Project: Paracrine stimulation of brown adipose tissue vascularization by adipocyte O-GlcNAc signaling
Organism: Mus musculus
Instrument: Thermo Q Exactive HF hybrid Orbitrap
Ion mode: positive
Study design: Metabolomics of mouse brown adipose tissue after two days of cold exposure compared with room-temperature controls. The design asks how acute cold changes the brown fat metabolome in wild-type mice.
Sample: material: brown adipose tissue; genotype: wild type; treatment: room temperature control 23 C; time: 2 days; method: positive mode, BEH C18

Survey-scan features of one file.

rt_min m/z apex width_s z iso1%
9.24 282.6235 4.9e6 3 2 31
9.24 250.2142 3.6e6 3 1 13
9.24 548.2758 3.0e6 3 1 30
9.24 184.0735 1.7e6 3 - -
9.24 290.6094 1.3e6 3 - -
9.24 274.6347 9.9e5 3 - -
9.24 290.1112 9.7e5 3 - -
9.24 130.0832 8.8e5 3 - -
9.24 130.0849 6.7e5 3 - -
9.24 291.6097 6.1e5 2 - -
9.24 98.9843 5.8e5 3 - -
9.24 125.0000 5.4e5 3 - -
9.24 251.2007 4.9e5 3 - -
9.24 385.2738 4.9e5 3 - -
9.24 223.0638 4.6e5 3 - -
9.24 312.1844 3.0e5 2 - -
9.24 271.6583 3.5e6 3 2 36
9.24 287.1347 3.3e6 3 - -
9.24 288.6332 3.0e6 3 2 30
9.24 109.1014 2.5e6 4 1 9
9.24 688.3454 2.0e6 3 1 33
9.24 539.3141 1.4e6 2 - -
9.24 170.1178 1.3e6 4 - -
9.24 289.6311 1.3e6 3 2 22
9.24 547.3007 8.0e5 2 - -
9.24 363.6499 6.4e5 3 - -
9.24 294.2427 4.5e5 4 - -
9.24 286.6355 3.8e5 3 - -
9.24 281.6434 3.8e5 2 - -
9.24 272.6570 3.7e5 3 - -
9.24 187.1332 3.4e5 3 - -
9.24 240.0997 3.3e5 3 - -
9.25 270.6236 3.7e6 3 2 24
9.25 352.2458 2.8e6 4 1 19
9.25 524.2755 2.0e6 2 - -
9.25 155.1068 1.3e6 4 - -
9.25 278.6096 1.2e6 3 1 32
9.25 299.2580 1.2e6 3 - -
9.25 186.1491 1.1e6 4 - -
9.25 321.2398 9.0e5 3 - -
9.25 262.6348 6.7e5 2 - -
9.25 313.2737 6.6e5 3 - -
9.25 278.1112 6.4e5 3 - -
9.25 281.2475 6.1e5 3 - -
9.25 316.2845 4.7e5 3 - -
9.25 361.2737 3.9e5 2 - -
9.25 375.3218 3.1e5 3 - -
9.26 258.6236 3.6e6 3 2 28
9.26 500.2755 1.8e6 3 1 26
9.26 266.6097 1.5e6 3 - -
9.26 664.3463 1.2e6 3 1 36
9.26 230.1445 1.0e6 50 - -
9.26 266.1113 7.9e5 2 - -
9.26 250.6348 7.5e5 3 - -
9.26 337.2737 5.4e5 3 - -
9.26 153.0912 4.8e5 4 - -
9.26 267.6098 4.1e5 2 - -
9.26 351.6499 3.9e5 2 - -
9.26 200.1648 3.7e5 2 - -
9.26 788.6164 3.6e5 17 1 70
9.26 194.1154 3.4e5 4 - -
9.27 240.2323 3.8e6 3 1 17
9.27 207.1593 2.9e6 82 - -
9.27 131.9615 1.8e6 105 - -
9.27 172.0947 8.5e5 2 - -
9.27 119.0857 8.1e5 3 - -
9.27 262.2142 7.7e5 2 - -
9.27 217.1048 4.6e5 90 - -
9.27 261.1309 4.0e5 49 - -
9.28 135.0806 1.1e6 3 - -
9.28 317.2474 1.0e6 3 - -
9.28 640.3458 1.0e6 3 1 25
9.28 276.2322 9.4e5 13 - -
9.28 313.6310 8.7e5 2 2 29
9.28 104.1071 8.3e5 5 - -
9.29 311.6329 4.2e6 2 2 40
9.29 311.1346 2.5e6 3 - -
9.29 295.6582 2.2e6 2 2 37
9.29 312.6331 2.1e6 2 2 31
9.29 410.2668 5.6e5 3 - -
9.29 142.0832 4.9e5 3 - -
9.29 200.2012 4.2e5 3 - -
9.29 142.0850 3.6e5 2 - -
9.29 310.6354 3.4e5 2 - -
9.30 283.2631 3.1e6 3 1 21
9.30 323.2555 1.3e6 2 - -
9.30 566.2902 1.2e6 2 - -
9.30 281.1198 6.5e5 2 - -
9.30 265.1475 6.3e5 3 - -
9.30 318.3002 5.2e5 2 - -
9.30 265.2525 5.2e5 3 - -
9.30 283.1581 5.1e5 2 - -
9.30 281.1962 4.1e5 2 - -
9.31 290.1112 3.0e6 2 - -
9.31 274.6347 2.8e6 2 2 35
9.31 299.6329 2.3e6 3 2 33
9.31 545.2674 2.2e6 2 - -
9.31 482.3247 2.0e6 2 1 30
9.31 554.2899 1.7e6 2 2 61
9.31 291.6096 1.5e6 2 2 31
9.31 131.5715 1.5e6 3 - -
9.31 502.3163 1.3e6 3 - -
9.31 485.2904 1.3e6 2 - -
9.31 131.5731 1.2e6 2 - -
9.31 300.6332 1.1e6 3 2 41
9.31 299.1347 1.1e6 2 - -
9.31 283.6582 7.9e5 3 - -
9.31 292.6076 7.5e5 2 - -
9.31 136.0833 7.1e5 2 - -
9.31 275.6335 6.8e5 2 - -
9.31 324.1467 6.0e5 2 - -
9.31 163.1119 5.7e5 3 - -
9.31 301.6310 5.4e5 2 - -
9.31 227.2008 5.3e5 2 - -
9.31 561.7783 5.0e5 2 - -
9.31 289.6120 4.8e5 2 - -
9.31 131.8224 4.3e5 2 - -
9.32 550.7789 1.0e6 2 2 87
9.32 1027.5802 9.0e5 2 - -
9.32 184.0735 8.7e5 2 - -
9.32 534.3016 8.1e5 2 2 70
9.32 551.3142 8.0e5 2 - -
9.32 549.7793 7.6e5 3 - -
9.32 533.2672 7.5e5 2 2 60
9.32 559.3000 7.2e5 2 1 30
9.32 98.9843 6.4e5 4 - -
9.32 508.2840 4.7e5 2 - -
9.32 429.3189 4.5e5 5 - -
9.32 468.3896 4.2e5 5 1 41
9.32 546.3025 3.6e5 2 - -
9.32 424.3634 3.5e5 5 - -
9.33 130.0832 3.6e6 2 - -
9.33 1045.6277 2.0e6 2 1 52
9.33 155.1068 9.3e5 4 - -
9.33 558.2960 6.6e5 4 - -
9.33 125.0000 6.1e5 3 - -
9.33 435.3008 5.6e5 2 - -
9.33 517.0837 3.0e5 2 - -
9.34 287.1347 4.6e6 4 - -
9.34 288.6333 4.6e6 4 2 31
9.34 271.6583 4.2e6 4 2 31
9.34 524.2755 4.0e6 3 1 33
9.34 130.0839 3.8e6 2 - -
9.34 1021.6269 2.9e6 2 1 47
9.34 547.3007 2.9e6 3 2 61
9.34 188.1284 2.8e6 3 - -
9.34 530.2907 2.2e6 3 2 51
9.34 289.6311 1.9e6 4 2 35
9.34 546.8027 1.5e6 3 - -
9.34 531.3249 1.4e6 2 2 60
9.34 538.2776 1.1e6 3 2 56
9.34 288.6523 1.1e6 3 - -
9.34 279.2319 1.1e6 4 - -
9.34 130.3341 1.0e6 3 - -
9.34 522.3024 9.6e5 2 2 35
9.34 521.3210 8.7e5 2 - -
9.34 262.6348 8.4e5 4 2 29
9.34 130.3357 7.3e5 3 - -
9.34 286.6356 7.2e5 4 - -
9.34 539.2779 7.1e5 2 2 44
9.34 280.6636 6.9e5 3 - -
9.34 272.6571 6.4e5 3 - -
9.34 125.5716 5.8e5 3 - -
9.34 125.5731 4.2e5 3 - -
9.34 521.2676 3.9e5 5 - -
9.34 1003.5801 3.1e5 3 - -
9.34 280.6078 3.0e5 2 - -
9.34 270.6236 3.1e6 4 2 24
9.34 297.2425 2.3e6 3 1 18
9.34 278.6097 1.8e6 4 2 24
9.34 319.2243 1.2e6 3 1 22
9.34 314.2690 8.0e5 3 - -
9.34 406.2676 7.6e5 3 2 32
9.34 219.2110 6.5e5 3 - -
9.34 537.7790 5.7e5 3 - -
9.34 281.6435 4.9e5 3 - -
9.34 255.2451 3.7e5 5 - -
9.34 526.3489 3.6e5 3 - -
9.34 512.4171 3.5e5 5 - -
9.34 414.2535 3.1e5 3 - -
9.35 518.2909 2.4e6 2 2 67
9.35 997.6262 1.8e6 2 1 62
9.35 237.2215 1.3e6 5 1 15
9.35 261.2214 8.9e5 7 1 21
9.35 527.2784 7.7e5 2 - -
9.35 119.5716 7.6e5 3 - -
9.35 979.5794 5.7e5 2 - -
9.35 526.7777 5.7e5 2 - -
9.35 525.7792 5.3e5 3 - -
9.35 119.5730 5.2e5 2 - -
9.35 337.2737 3.5e5 2 - -
9.35 510.8034 3.4e5 3 - -
9.36 266.6097 4.4e6 3 2 22
9.36 266.1113 2.3e6 3 - -
9.36 250.6349 1.8e6 3 2 29
9.36 267.6099 1.2e6 3 2 35
9.36 497.2670 1.0e6 2 - -
9.36 955.5788 8.7e5 2 - -
9.36 506.3253 4.8e5 2 - -
9.36 268.6077 4.5e5 2 - -
